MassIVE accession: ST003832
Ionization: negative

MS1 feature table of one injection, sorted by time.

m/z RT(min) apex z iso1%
112.988 11.39 2.6e5 - -
438.023 11.39 2.6e5 - -
362.042 11.39 2.3e5 - -
429.088 11.39 1.6e5 - -
278.057 11.39 1.6e5 - -
742.072 11.39 1.4e5 - -
101.005 11.39 1.2e5 - -
199.171 11.39 1.2e5 - -
78.959 11.39 1.1e5 - -
132.071 11.39 1.1e5 - -
449.035 11.39 1.1e5 - -
381.039 11.39 8.1e4 - -
130.088 11.39 7.6e4 - -
625.952 11.39 6.4e4 - -
385.009 11.39 6.3e4 - -
474.976 11.39 6.1e4 - -
233.012 11.39 5.7e4 - -
309.507 11.39 5.3e4 - -
445.063 11.39 4.4e4 - -
254.250 11.39 4.0e4 - -
114.020 11.41 3.0e5 - -
405.041 11.41 2.3e5 - -
425.081 11.41 2.2e5 - -
310.989 11.41 1.4e5 - -
111.020 11.41 9.2e4 - -
359.074 11.41 8.9e4 - -
115.077 11.41 8.9e4 - -
259.023 11.41 6.1e4 - -
557.081 11.41 5.9e4 - -
391.045 11.41 5.9e4 - -
549.047 11.41 5.2e4 - -
323.063 11.41 4.5e4 - -
432.092 11.43 6.5e4 - -
158.010 11.44 4.5e5 - -
88.041 11.44 4.0e5 - -
176.034 11.44 1.6e5 - -
424.055 11.44 1.3e5 - -
142.051 11.44 1.3e5 - -
197.019 11.44 1.1e5 - -
154.013 11.44 9.9e4 - -
112.999 11.44 9.7e4 - -
185.112 11.44 9.3e4 - -
326.974 11.44 8.4e4 - -
171.067 11.44 7.9e4 - -
405.029 11.44 4.8e4 - -
344.980 11.44 4.8e4 - -
417.056 11.44 4.6e4 - -
501.000 11.44 4.2e4 - -
157.026 11.46 1.5e5 - -
114.056 11.46 5.0e4 - -
350.028 11.46 4.9e4 - -
422.005 11.48 5.6e4 - -
424.003 11.48 4.7e4 - -
459.002 11.49 2.6e5 1 17
452.994 11.49 2.1e5 - -
423.247 11.49 2.1e5 - -
341.074 11.49 2.0e5 1 18
142.999 11.49 1.5e5 - -
422.976 11.49 1.5e5 - -
132.026 11.49 1.3e5 - -
135.945 11.49 9.1e4 - -
465.090 11.49 7.3e4 - -
373.062 11.49 6.6e4 - -
122.025 11.49 5.6e4 - -
317.032 11.49 5.3e4 - -
423.270 11.49 5.3e4 - -
333.057 11.49 4.9e4 - -
458.988 11.49 4.6e4 - -
309.993 11.49 4.3e4 - -
105.509 11.49 4.3e4 - -
350.043 11.51 3.1e5 - -
134.048 11.51 1.3e5 - -
73.030 11.51 1.2e5 - -
135.046 11.51 1.1e5 - -
280.057 11.51 7.1e4 - -
383.059 11.51 5.1e4 - -
288.976 11.51 4.5e4 - -
206.031 11.51 4.2e4 - -
390.955 11.51 4.0e4 - -
468.066 11.53 5.4e4 - -
511.107 11.53 4.5e4 - -
228.997 11.53 5.6e5 - -
134.990 11.53 5.0e5 - -
285.073 11.53 2.1e5 1 9
184.986 11.53 1.6e5 - -
402.012 11.53 1.4e5 - -
161.046 11.53 9.8e4 - -
439.023 11.53 8.1e4 - -
206.938 11.53 7.6e4 - -
534.997 11.53 7.5e4 - -
126.020 11.53 6.7e4 - -
137.024 11.53 6.6e4 - -
177.030 11.53 6.4e4 - -
127.999 11.53 6.1e4 - -
101.061 11.53 6.1e4 - -
152.036 11.53 5.5e4 - -
112.041 11.53 5.3e4 - -
275.089 11.53 5.1e4 - -
307.030 11.53 4.8e4 - -
421.802 11.53 4.8e4 - -
119.035 11.53 4.6e4 - -
394.033 11.53 4.3e4 - -
441.070 11.53 4.1e4 - -
423.996 11.55 4.2e4 - -
112.988 11.56 4.4e5 - -
116.036 11.56 1.1e5 - -
84.009 11.56 1.0e5 - -
171.103 11.56 9.4e4 - -
683.001 11.56 8.7e4 - -
93.035 11.56 8.6e4 - -
533.088 11.56 8.3e4 - -
138.038 11.56 6.4e4 - -
157.087 11.56 6.1e4 - -
235.046 11.56 6.0e4 - -
185.083 11.56 5.9e4 - -
389.018 11.56 4.9e4 - -
180.990 11.56 3.9e4 - -
304.088 11.58 1.1e5 - -
78.959 11.58 9.7e4 - -
154.015 11.58 7.4e4 - -
143.035 11.58 5.4e4 - -
122.025 11.61 5.5e4 - -
307.081 11.61 5.4e4 - -
241.218 11.61 3.9e4 - -
422.800 11.63 1.4e5 - -
334.011 11.63 3.6e5 - -
72.993 11.63 1.2e5 - -
423.247 11.63 1.2e5 - -
263.022 11.63 7.8e4 - -
556.981 11.63 6.0e4 - -
368.978 11.63 5.7e4 - -
230.987 11.63 5.4e4 - -
230.001 11.63 5.1e4 - -
668.030 11.63 4.0e4 - -
135.073 11.66 3.1e5 - -
134.047 11.66 7.5e4 - -
135.018 11.66 7.2e4 - -
146.025 11.66 6.3e4 - -
135.036 11.68 4.4e5 - -
335.044 11.68 3.6e5 1 11
248.974 11.68 2.2e5 - -
188.982 11.68 1.4e5 - -
98.967 11.68 1.2e5 - -
422.052 11.68 8.0e4 - -
96.009 11.68 7.2e4 - -
171.067 11.68 7.0e4 - -
421.798 11.68 4.2e4 - -
135.035 11.71 4.2e5 - -
334.047 11.71 9.9e4 - -
135.047 11.71 7.2e4 - -
295.032 11.71 5.3e4 - -
337.012 11.71 4.8e4 - -
238.979 11.71 4.8e4 - -
365.022 11.73 1.0e5 - -
102.020 11.74 8.4e4 - -
689.010 11.74 6.7e4 - -
445.006 11.74 6.7e4 - -
149.010 11.74 5.9e4 - -
114.056 11.74 4.8e4 - -
101.036 11.74 4.7e4 - -
90.028 11.74 4.4e4 - -
71.014 11.76 2.8e5 - -
426.070 11.76 1.2e5 - -
227.202 11.76 8.6e4 - -
135.045 11.76 7.6e4 - -
291.088 11.76 7.5e4 - -
135.014 11.76 7.1e4 - -
149.046 11.76 7.0e4 - -
157.051 11.76 6.7e4 - -
244.971 11.76 6.6e4 - -
207.005 11.76 6.2e4 - -
124.041 11.76 5.6e4 - -
233.155 11.76 4.9e4 - -
423.261 11.78 6.1e4 - -
338.067 11.79 5.1e5 1 10
135.025 11.79 4.0e5 - -
293.050 11.79 1.9e5 1 11
168.982 11.79 1.9e5 - -
667.028 11.79 1.8e5 - -
395.029 11.79 1.4e5 - -
138.020 11.79 1.2e5 - -
135.022 11.79 1.1e5 - -
532.076 11.79 5.3e4 - -
387.017 11.79 5.3e4 - -
127.015 11.79 4.2e4 - -
675.014 11.79 4.1e4 - -
365.035 11.81 1.9e5 - -
239.004 11.81 1.1e5 - -
96.978 11.81 1.0e5 - -
404.029 11.81 9.9e4 1 28
345.059 11.81 6.9e4 - -
423.253 11.81 6.3e4 - -
256.237 11.81 6.0e4 - -
87.045 11.81 5.5e4 - -
275.041 11.81 5.0e4 - -
364.053 11.81 4.7e4 - -
568.074 11.81 4.3e4 - -
146.025 11.81 4.2e4 - -
254.989 11.81 4.1e4 - -
136.041 11.81 4.1e4 - -
427.043 11.83 4.8e4 - -
76.970 11.84 2.2e5 - -
134.989 11.84 2.0e5 - -
483.044 11.84 1.2e5 1 22
72.993 11.84 6.8e4 - -
267.036 11.86 5.5e5 1 8
424.042 11.86 4.8e5 - -
135.036 11.86 2.6e5 - -
439.036 11.86 1.5e5 - -
115.040 11.86 7.4e4 - -
154.088 11.86 4.4e4 - -
126.020 11.89 1.0e5 - -
417.054 11.89 5.9e4 - -
348.058 11.89 5.4e4 - -
353.054 11.89 5.4e4 - -
175.017 11.89 4.5e4 - -
318.048 11.91 5.9e4 - -
841.158 11.91 2.0e5 1 33
427.055 11.91 1.6e5 1 17
100.988 11.91 1.4e5 - -
393.049 11.91 1.2e5 - -
440.999 11.91 8.4e4 - -
422.040 11.91 6.1e4 - -
863.137 11.91 5.1e4 - -
819.173 11.91 4.3e4 - -
424.056 11.91 3.9e4 - -
135.036 11.94 1.3e5 - -
188.021 11.94 1.2e5 - -
134.048 11.94 8.4e4 - -
88.966 11.94 5.4e4 - -
847.163 11.94 4.5e4 - -
308.073 11.96 2.6e5 2 22
118.999 11.96 4.7e5 - -
304.997 11.96 4.5e5 1 11
312.009 11.96 2.1e5 - -
338.967 11.96 1.9e5 - -
233.012 11.96 1.2e5 - -
337.042 11.96 1.2e5 1 17
304.000 11.96 1.1e5 - -
462.084 11.96 1.1e5 1 20
306.016 11.96 1.0e5 - -
279.037 11.96 7.7e4 - -
145.051 11.96 7.0e4 - -
616.154 11.96 5.7e4 - -
380.053 11.96 5.3e4 - -
709.122 11.96 5.1e4 - -
673.079 11.96 5.0e4 1 26
340.984 11.96 4.8e4 - -
235.027 11.96 4.8e4 - -
179.020 11.96 4.5e4 - -
204.016 11.96 4.3e4 - -
588.077 11.98 2.1e5 1 20
667.068 11.98 1.5e5 1 30
247.008 11.98 1.0e5 1 4
306.068 11.98 6.8e4 - -
307.012 11.99 3.4e5 1 9
143.108 11.99 1.3e5 - -
152.036 11.99 6.0e4 - -
306.571 11.99 5.5e4 1 17
144.067 11.99 5.4e4 - -
220.179 11.99 5.0e4 - -
166.976 11.99 4.6e4 - -
416.945 11.99 4.4e4 - -
322.972 12.01 5.4e4 - -
318.981 12.01 4.9e4 - -
333.030 12.01 4.1e4 - -
633.132 12.02 2.9e5 1 23
90.993 12.02 1.5e5 - -
89.010 12.02 1.0e5 - -
452.084 12.04 8.2e4 - -
89.992 12.04 3.9e5 - -
148.955 12.04 3.8e5 - -
298.918 12.04 3.3e5 - -
381.049 12.04 2.3e5 - -
110.970 12.04 1.8e5 - -
273.007 12.04 1.5e5 1 12
88.985 12.04 1.5e5 - -
128.968 12.04 1.0e5 - -
132.995 12.04 1.0e5 - -
201.052 12.04 9.3e4 - -
639.139 12.04 7.3e4 - -
175.017 12.04 6.7e4 - -
246.063 12.04 6.5e4 - -
138.988 12.04 5.8e4 - -
202.942 12.04 5.0e4 - -
221.939 12.04 4.6e4 - -
408.060 12.04 4.6e4 - -
204.980 12.04 4.4e4 - -
323.007 12.04 4.0e4 - -
270.940 12.06 2.4e5 - -
290.948 12.06 1.3e5 1 10
200.966 12.07 2.5e5 - -
209.977 12.07 2.2e5 - -
289.950 12.07 1.0e5 - -
186.965 12.07 8.0e4 - -
318.993 12.07 7.0e4 - -
348.918 12.07 6.5e4 - -
211.973 12.07 4.9e4 - -
340.975 12.07 4.3e4 - -
336.058 12.07 4.1e4 - -
200.953 12.07 4.0e4 - -
287.954 12.09 1.9e5 - -
321.009 12.09 6.4e4 - -
269.943 12.09 6.3e4 - -
276.073 12.09 5.1e4 - -
265.021 12.09 4.7e5 - -
88.991 12.09 1.3e5 - -
269.015 12.09 9.3e4 - -
171.140 12.09 8.5e4 - -
137.025 12.09 5.9e4 - -
278.016 12.09 5.9e4 - -
187.098 12.09 4.0e4 - -
359.074 12.11 8.9e4 1 20
281.016 12.12 1.9e5 - -
366.928 12.12 1.3e5 1 18
261.073 12.12 9.6e4 - -
296.027 12.12 5.7e4 - -
251.005 12.12 4.0e4 - -
134.989 12.12 3.9e4 - -
205.000 12.14 2.5e5 - -
594.928 12.14 1.3e5 1 27
266.024 12.14 4.7e4 - -
251.962 12.17 3.4e5 - -
389.986 12.17 5.7e4 - -
229.047 12.17 4.4e4 - -
409.044 12.20 3.7e5 1 13
247.058 12.20 8.3e4 - -
392.905 12.20 5.5e4 1 21
208.938 12.20 5.0e4 - -
158.083 12.20 5.0e4 - -
278.999 12.20 4.1e4 - -
101.025 12.22 4.9e5 - -
339.056 12.22 4.0e5 1 10
442.018 12.22 3.9e5 1 10
293.052 12.22 1.6e5 1 12
362.085 12.22 1.5e5 - -
252.463 12.22 9.8e4 - -
78.959 12.22 9.2e4 - -
272.042 12.22 6.7e4 - -
275.093 12.22 5.6e4 - -
252.961 12.22 5.3e4 - -
602.902 12.22 4.3e4 - -
391.034 12.24 4.2e5 1 15
390.983 12.24 2.3e5 - -
304.983 12.24 2.2e5 1 8
390.038 12.24 1.3e5 - -
408.048 12.24 9.0e4 - -
493.947 12.24 3.9e4 1 45
217.036 12.25 1.8e5 - -
402.996 12.25 1.4e5 1 14
194.928 12.25 6.8e4 - -
526.912 12.25 6.3e4 - -
272.993 12.25 4.3e4 - -
118.942 12.27 1.0e5 - -
111.020 12.27 8.6e4 - -
216.910 12.27 7.3e4 - -
138.971 12.27 5.5e4 - -
304.069 12.27 5.4e4 - -
602.913 12.27 4.0e4 - -
388.967 12.29 5.6e4 - -
174.041 12.30 2.5e5 1 7
562.986 12.30 4.4e4 - -
246.026 12.32 4.8e4 - -
290.968 12.32 1.5e5 1 7
365.038 12.35 3.7e5 1 14
191.011 12.38 5.0e4 - -
262.058 12.38 4.4e4 - -
294.994 12.40 1.3e5 - -
351.058 12.40 9.8e4 - -
212.990 12.40 3.9e4 - -
372.972 12.43 1.1e5 1 12
321.047 12.45 6.0e4 - -
360.972 12.45 7.1e4 - -
339.994 12.45 5.1e4 - -
604.072 12.47 1.9e5 - -
277.021 12.48 6.1e4 - -
259.010 12.48 4.1e4 - -
252.469 12.48 3.9e4 - -
87.009 12.50 4.3e5 - -
251.470 12.50 2.6e5 2 27
369.001 12.50 1.1e5 - -
205.036 12.50 4.9e4 - -
504.947 12.52 5.7e4 1 41
605.075 12.52 4.1e4 - -
105.020 12.53 3.1e5 - -
212.021 12.53 1.1e5 - -
354.062 12.53 6.9e4 1 17
402.012 12.53 3.9e4 - -
135.045 12.56 4.7e4 - -
277.057 12.56 4.4e4 - -
305.053 12.58 1.0e5 1 19
385.064 12.58 8.8e4 1 12
175.017 12.58 8.8e4 - -
148.034 12.58 4.1e4 - -
503.946 12.60 1.6e5 - -
337.042 12.60 1.4e5 - -
333.047 12.61 2.4e5 1 14
367.053 12.61 1.6e5 - -
138.985 12.61 4.7e4 - -
159.067 12.61 3.9e4 - -
